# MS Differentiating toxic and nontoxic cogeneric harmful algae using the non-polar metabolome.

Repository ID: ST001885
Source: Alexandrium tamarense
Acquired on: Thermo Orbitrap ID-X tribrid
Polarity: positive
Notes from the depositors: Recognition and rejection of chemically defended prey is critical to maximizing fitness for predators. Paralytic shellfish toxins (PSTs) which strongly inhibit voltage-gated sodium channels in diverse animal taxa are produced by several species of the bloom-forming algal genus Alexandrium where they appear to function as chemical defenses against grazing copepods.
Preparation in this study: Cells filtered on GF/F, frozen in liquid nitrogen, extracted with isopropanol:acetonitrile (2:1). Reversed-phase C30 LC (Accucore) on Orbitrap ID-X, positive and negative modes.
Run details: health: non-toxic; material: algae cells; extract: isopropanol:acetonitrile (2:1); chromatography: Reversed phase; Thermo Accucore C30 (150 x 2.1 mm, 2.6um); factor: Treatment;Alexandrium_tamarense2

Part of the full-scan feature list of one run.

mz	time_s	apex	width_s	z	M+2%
1671.444	483	1.7e6	5	1	80
980.864	483	1.4e6	4	1	35
1048.833	483	1.3e6	3	-	-
934.786	483	9.8e5	6	1	-
901.725	483	9.8e5	4	1	-
1189.920	484	3.0e6	9	-	-
908.770	484	3.0e6	6	-	-
972.802	484	2.8e6	4	1	27
964.833	484	2.8e6	4	1	-
1165.920	484	1.6e6	10	-	-
1747.476	484	1.6e6	4	1	105
859.758	484	1.1e6	5	-	-
1753.434	484	8.8e5	3	-	-
1789.471	484	6.7e5	3	-	-
1270.974	484	6.6e5	3	1	-
900.713	484	6.6e5	6	-	-
1026.885	484	5.2e6	4	1	33
1040.901	484	3.4e6	4	1	26
976.869	484	2.7e6	3	1	18
961.762	484	2.0e6	5	-	-
978.848	484	1.8e6	4	1	-
852.765	484	1.7e6	4	1	-
990.885	484	1.5e6	3	1	26
1783.511	484	1.0e6	4	1	-
1809.528	484	9.2e5	3	1	84
911.747	484	8.0e5	4	1	-
832.739	485	3.7e6	5	1	17
1621.429	485	2.6e6	3	1	70
962.765	485	2.1e6	4	1	-
850.786	485	1.6e6	4	1	-
1647.444	485	1.4e6	4	1	78
808.754	485	1.0e6	6	1	-
984.838	485	1.0e6	4	1	-
1626.384	485	8.0e5	3	1	84
1683.481	485	7.3e5	3	1	-
1721.466	485	2.6e6	4	1	-
858.755	485	2.0e6	6	-	-
909.774	485	1.9e6	6	-	-
1733.496	485	1.7e6	4	1	82
1720.466	485	1.4e6	4	-	-
1725.464	485	1.3e6	3	1	38
707.634	485	1.2e6	4	1	-
1595.413	485	7.9e5	4	1	-
882.755	486	3.6e6	7	1	25
822.755	486	3.3e6	4	1	21
1707.481	486	7.3e5	3	1	89
797.733	486	5.2e6	4	1	-
996.802	486	4.9e6	4	1	24
1188.917	486	3.6e6	9	-	-
1550.353	486	2.6e6	3	1	46
1519.382	486	2.5e6	3	1	54
1576.369	486	2.2e6	3	1	43
1164.916	486	2.1e6	9	-	-
495.441	486	1.2e6	4	1	-
549.488	486	1.1e6	4	-	-
773.663	487	3.9e6	4	1	13
523.472	487	1.0e6	6	1	-
836.771	487	6.7e5	4	1	-
1524.337	487	6.6e5	3	1	-
1597.427	487	1.6e6	4	1	51
1674.463	487	1.0e6	7	-	-
878.781	487	7.5e5	3	1	-
1166.923	487	7.4e5	9	-	-
1477.317	488	4.2e6	3	1	56
854.760	488	2.7e6	3	1	-
1456.257	488	1.4e6	3	1	42
1482.272	488	1.4e6	3	1	48
1020.874	488	6.9e5	7	-	-
1602.383	488	6.6e5	4	1	-
924.803	488	6.5e5	4	-	-
966.849	489	4.0e6	5	1	22
1451.302	489	3.2e6	3	1	61
980.864	489	2.3e6	5	1	-
944.770	489	1.1e6	4	1	-
1021.878	489	9.4e5	4	-	-
928.775	489	8.1e5	4	1	-
727.638	489	2.7e6	5	1	16
873.764	489	1.9e6	3	-	-
1700.479	489	1.2e6	4	-	-
1391.181	489	6.3e5	3	-	-
742.657	489	6.2e5	4	-	-
756.690	490	3.7e6	5	1	14
1553.348	490	2.4e6	4	1	61
742.674	490	1.2e6	4	-	-
1090.904	490	1.2e6	4	1	34
1534.304	490	7.2e5	6	1	83
1579.364	490	2.9e6	3	1	45
1529.348	490	2.8e6	4	1	75
1624.447	490	1.5e6	6	1	19
173.448	490	1.2e6	6	-	-
1650.462	490	1.2e6	4	-	-
1584.320	490	9.1e5	4	1	-
1132.927	490	6.1e5	4	1	-
1074.848	491	4.7e6	4	1	41
1508.288	491	2.6e6	4	1	49
741.654	491	1.2e6	4	-	-
932.807	491	1.1e6	4	1	-
726.643	491	1.1e6	6	-	-
786.717	491	9.7e5	4	1	-
1068.895	491	9.3e5	4	1	-
1118.911	491	8.6e5	4	1	-
876.802	491	8.0e5	5	-	-
1025.836	491	7.0e5	5	-	-
1053.788	491	8.7e5	4	1	-
1558.304	491	8.2e5	4	1	-
743.678	491	6.4e5	5	-	-
1142.923	491	6.2e5	8	-	-
825.694	492	3.0e6	6	1	18
982.822	492	2.4e6	3	1	38
894.812	492	1.5e6	4	1	-
849.774	492	6.9e5	6	-	-
1202.911	492	1.1e6	3	-	-
884.770	492	8.0e5	5	1	-
958.822	493	2.9e6	4	1	21
1190.932	493	2.8e6	8	1	-
1214.932	493	1.8e6	9	1	-
492.405	493	1.6e6	19	-	-
479.392	493	1.3e6	17	-	-
920.828	493	7.3e5	7	1	-
1560.318	493	7.1e5	3	1	58
1556.367	493	1.4e6	3	1	-
898.786	494	4.4e6	2	1	-
954.791	494	3.0e6	4	1	34
1794.485	494	1.0e6	4	1	-
1733.462	494	7.0e5	7	1	-
904.776	494	7.0e5	4	1	-
972.802	495	4.5e6	4	1	25
1088.885	495	1.7e6	7	1	-
900.802	495	3.3e6	6	1	19
1100.864	495	3.3e6	5	1	37
928.833	495	1.5e6	6	-	-
1783.480	495	1.2e6	7	1	-
173.448	495	1.2e6	4	-	-
1706.446	495	7.7e5	6	1	77
963.813	495	6.5e5	4	-	-
1018.880	496	2.7e6	9	1	43
1853.553	496	1.4e6	3	1	91
1649.460	496	1.3e6	4	1	53
887.781	496	7.9e5	6	-	-
1032.896	496	1.7e6	4	1	34
1756.462	496	1.4e6	6	-	-
951.810	496	1.4e6	6	-	-
573.488	496	1.0e6	5	-	-
964.833	496	9.1e5	6	1	-
910.787	496	7.6e5	6	1	-
1832.493	496	7.5e5	6	1	97
1680.431	496	6.7e5	7	1	81
1762.531	496	6.6e5	6	-	-
902.817	497	2.3e6	4	1	-
978.848	497	1.5e6	6	1	-
929.836	497	1.1e6	6	-	-
1700.479	497	1.1e6	4	-	-
577.519	497	1.0e6	5	-	-
914.818	497	1.0e6	4	-	-
1685.496	497	6.9e5	3	-	-
1166.932	497	2.1e6	10	1	35
808.739	497	2.0e6	6	1	-
875.789	497	1.4e6	4	1	36
551.503	497	1.2e6	4	1	-
926.853	497	1.2e6	5	1	-
1806.478	497	1.1e6	6	1	80
946.786	497	9.9e5	6	-	-
1705.505	497	7.1e5	4	-	-
829.728	497	6.6e5	3	-	-
851.710	498	4.8e6	8	1	21
1775.507	498	4.0e6	4	1	-
1757.466	498	1.8e6	6	1	-
173.449	498	1.6e6	4	-	-
1730.446	498	1.3e6	4	1	86
933.858	498	1.1e6	6	-	-
1735.514	498	9.7e5	4	1	-
940.869	498	7.4e5	6	-	-
952.832	498	1.2e6	3	1	-
1050.848	498	1.2e6	4	1	-
1780.462	498	1.0e6	3	1	103
1216.948	499	4.4e6	9	1	39
1008.838	499	1.2e6	4	1	37
880.776	499	1.1e6	3	-	-
938.817	499	6.2e5	6	-	-
1152.895	500	2.9e6	4	1	37
792.781	500	1.5e6	3	1	-
782.724	500	1.2e6	4	1	-
1142.930	500	9.5e5	2	-	-
894.905	500	7.3e5	3	-	-
893.902	500	6.6e5	4	-	-
978.885	500	1.2e6	4	1	-
879.885	500	1.2e6	4	1	-
992.900	500	9.3e5	3	1	-
1116.916	500	6.6e5	4	-	-
913.762	501	8.2e5	4	1	-
1044.895	501	7.7e5	3	1	28
1221.903	501	6.1e5	5	1	-
834.755	501	1.6e6	4	1	-
1869.504	501	1.1e6	4	1	-
828.744	501	1.0e6	4	1	-
1197.903	501	7.9e5	6	1	32
1058.911	501	6.6e5	3	1	-
1192.948	502	2.6e6	8	1	-
1242.964	502	1.9e6	8	1	-
1114.901	502	1.2e6	16	-	-
979.773	502	7.8e5	4	1	29
953.757	502	2.3e6	4	1	24
1003.772	502	1.2e6	3	1	27
1068.896	502	8.1e5	3	1	28
1115.904	503	8.9e5	18	-	-
413.266	503	8.1e5	6	1	-
929.757	505	2.3e6	4	1	23
1008.896	505	1.6e6	4	1	23
1126.880	505	1.1e6	4	1	37
952.833	505	7.1e5	3	1	-
877.726	505	3.7e6	3	1	22
994.880	505	2.3e6	3	1	23
903.741	505	1.6e6	3	1	18
968.864	505	1.6e6	4	1	22
982.880	505	1.1e6	4	1	25
942.849	506	4.0e6	4	1	-
956.864	506	2.7e6	4	1	-
884.798	506	7.7e5	10	1	-
952.869	506	6.2e5	4	1	26
880.797	506	2.0e6	4	1	-
860.770	506	1.7e6	10	1	-
1703.506	507	8.3e5	3	1	-
820.813	507	6.5e5	5	1	-
672.629	507	6.2e5	6	-	-
877.805	507	1.3e6	4	-	-
1677.491	507	1.2e6	3	1	-
854.759	508	5.0e6	4	1	21
750.734	508	8.3e5	4	1	-
895.697	508	8.2e5	4	1	-
828.744	508	7.6e5	5	1	-
1660.484	508	6.5e5	3	1	-
1632.431	508	4.5e6	4	1	60
1658.446	508	2.0e6	6	1	77
804.745	508	1.6e6	4	1	19
904.833	508	9.0e5	4	1	-
843.684	508	7.2e5	4	1	-
851.789	509	3.4e6	4	1	19
549.488	509	1.8e6	4	1	-
852.792	509	1.1e6	4	1	-
173.449	509	8.7e5	6	-	-
863.781	509	8.0e5	4	1	-
878.817	509	3.0e6	4	1	-
1024.833	509	2.9e6	4	1	24
523.472	509	2.6e6	4	1	-
577.519	509	2.0e6	4	1	-
864.802	509	1.6e6	4	1	-
1090.901	509	1.6e6	14	1	-
910.786	509	1.5e6	5	1	-
173.448	509	1.1e6	4	-	-
1213.031	509	1.1e6	4	1	-
1942.522	509	6.8e5	4	1	-
551.503	509	6.5e5	7	-	-
801.695	510	2.3e6	6	1	21
1606.415	510	1.8e6	4	1	81
1140.917	510	1.6e6	16	1	-
1575.444	510	1.4e6	3	1	56
858.791	511	2.4e6	4	1	25
1280.958	511	6.9e5	4	1	-
1679.507	511	4.6e6	4	1	65
916.797	511	2.4e6	6	1	21
901.799	511	1.8e6	6	-	-
1218.964	511	1.1e6	12	1	-
882.791	512	4.1e6	4	1	-
1684.462	512	1.5e6	4	1	76
930.849	512	1.2e6	4	1	-
978.885	512	8.9e5	4	1	-
1268.979	512	8.6e5	11	1	53
906.791	512	7.7e5	4	1	-
952.869	512	6.5e5	4	-	-
880.745	512	4.1e6	6	-	-
1705.523	512	2.8e6	4	1	76
1093.920	512	2.7e6	8	1	21
1036.869	512	2.1e6	4	1	28
1731.537	512	1.8e6	4	1	75
886.786	512	6.9e5	4	1	-
575.504	512	6.8e5	4	1	-
953.873	512	6.4e5	3	-	-
902.817	513	2.4e6	4	1	-
1170.956	513	7.1e5	6	-	-
1116.917	513	3.2e6	12	1	-
1710.478	513	1.5e6	3	1	44
982.880	513	8.9e5	6	1	-
968.864	514	1.2e6	6	1	27
1244.979	514	6.8e5	5	1	-
903.741	514	1.3e6	5	1	11
960.838	514	9.1e5	4	1	-
776.749	514	6.9e5	4	1	-
1092.917	515	3.4e6	8	-	-
728.659	515	9.6e5	4	1	-
1097.872	515	9.4e5	6	1	32
1118.924	515	8.9e5	12	-	-
1162.995	515	6.3e5	7	-	-
1122.875	515	6.2e5	9	-	-
1142.932	516	5.0e6	10	1	25
1147.888	516	1.3e6	6	1	-
413.266	516	8.6e5	6	1	-
1159.866	517	8.1e5	3	1	34
1171.966	517	6.3e5	6	1	-
830.760	517	3.4e6	4	1	19
1121.872	517	6.6e5	8	-	-
976.832	518	2.1e6	4	1	-
905.757	518	7.7e5	4	1	17
915.778	518	1.4e6	4	1	27
984.895	518	9.2e5	4	1	-
980.900	519	2.8e6	4	1	26
994.916	519	1.6e6	5	1	30
970.880	519	1.1e6	6	1	-
1705.522	519	9.5e5	4	-	-
1000.833	519	8.9e5	4	1	-
881.748	519	1.5e6	7	-	-
862.786	519	1.5e6	7	1	20
1707.529	519	1.0e6	3	-	-
1807.568	519	6.5e5	4	1	105
1034.911	520	1.5e6	5	1	32
889.762	520	1.3e6	5	1	-
1741.559	520	7.8e5	4	1	76
836.771	521	4.2e6	5	1	20
954.885	521	3.4e6	4	1	26
1781.554	521	2.7e6	4	1	97
1020.895	521	2.5e6	5	1	23
1078.895	521	2.1e6	5	1	-
968.900	521	2.0e6	4	1	32
1731.538	521	1.8e6	4	1	58
903.821	521	1.6e6	6	-	-
1786.510	521	9.7e5	4	1	79
930.848	521	9.2e5	5	-	-
931.852	521	9.0e5	5	-	-
173.448	521	6.6e5	4	-	-
1791.574	521	8.0e5	3	1	79
1831.570	522	1.6e6	4	1	70
955.772	522	1.4e6	7	1	27
1040.885	522	9.7e5	9	1	-
980.864	522	8.8e5	4	1	-
810.755	522	8.7e5	6	1	-
953.837	522	1.3e6	5	1	12
891.527	522	7.5e5	6	1	-
968.864	522	7.4e5	4	1	-
820.812	522	7.4e5	5	-	-
952.834	523	7.8e5	4	-	-
907.917	523	6.7e5	4	1	-
1028.864	524	7.1e5	3	1	-
1007.804	524	2.1e6	4	1	27
754.729	524	1.3e6	4	1	18
808.775	524	1.3e6	3	1	15
1120.939	524	1.3e6	13	1	-
981.788	525	2.0e6	4	1	27
1072.927	525	1.7e6	4	1	31
1123.888	525	1.3e6	10	1	-
1086.942	525	1.3e6	4	1	26
861.731	525	7.1e5	4	1	-
1046.911	525	1.7e6	4	1	30
1060.927	525	1.3e6	4	1	30
1118.932	527	4.5e6	15	1	-
1026.848	527	1.5e6	4	1	-
806.760	527	9.4e5	4	1	-
1189.010	527	8.3e5	10	1	-
1070.932	527	6.8e5	5	1	-
1042.901	527	1.8e6	8	1	21
1121.950	527	9.5e5	3	-	-
980.901	527	7.2e5	4	-	-
369.352	528	3.1e6	4	1	3
1173.903	528	1.0e6	9	1	-
413.266	528	1.0e6	9	1	-
1149.903	528	9.7e5	8	1	-
912.829	528	7.8e5	4	-	-
1168.948	528	4.9e6	15	1	26
1195.967	528	1.5e6	21	-	-
1416.159	528	1.5e6	4	1	54
860.807	528	1.1e6	4	1	19
719.574	528	1.0e6	4	1	16
1239.026	528	6.2e5	10	1	-
1144.948	529	3.9e6	13	-	-
1000.833	529	3.4e6	4	1	-
905.757	530	1.0e6	3	1	-
984.895	530	1.0e6	4	1	25
1573.387	530	8.6e5	3	1	71
1145.951	531	3.6e6	13	1	-
1194.964	531	1.8e6	20	-	-
970.880	531	1.4e6	4	1	23
1548.374	531	1.0e6	3	1	-
1196.975	531	6.7e5	9	-	-
1547.371	531	6.5e5	3	-	-
904.833	532	3.1e6	3	1	-
932.864	532	1.6e6	5	1	-
887.746	532	9.4e5	7	1	29
918.849	532	8.3e5	6	1	-
1740.524	532	8.2e5	4	1	89
1735.569	532	5.3e6	3	1	82
908.807	532	1.5e6	4	1	-
779.768	532	8.2e5	8	1	-
848.844	532	7.6e5	8	1	-
1714.509	533	2.7e6	4	1	75
577.519	533	2.2e6	5	1	-
1715.544	533	1.6e6	3	1	75
966.885	533	9.7e5	4	1	-
1741.560	533	8.2e5	4	1	109
1688.494	533	3.0e6	4	1	80
1665.528	533	7.9e5	3	1	65
923.729	533	7.2e5	6	1	-
906.849	534	2.4e6	5	1	-
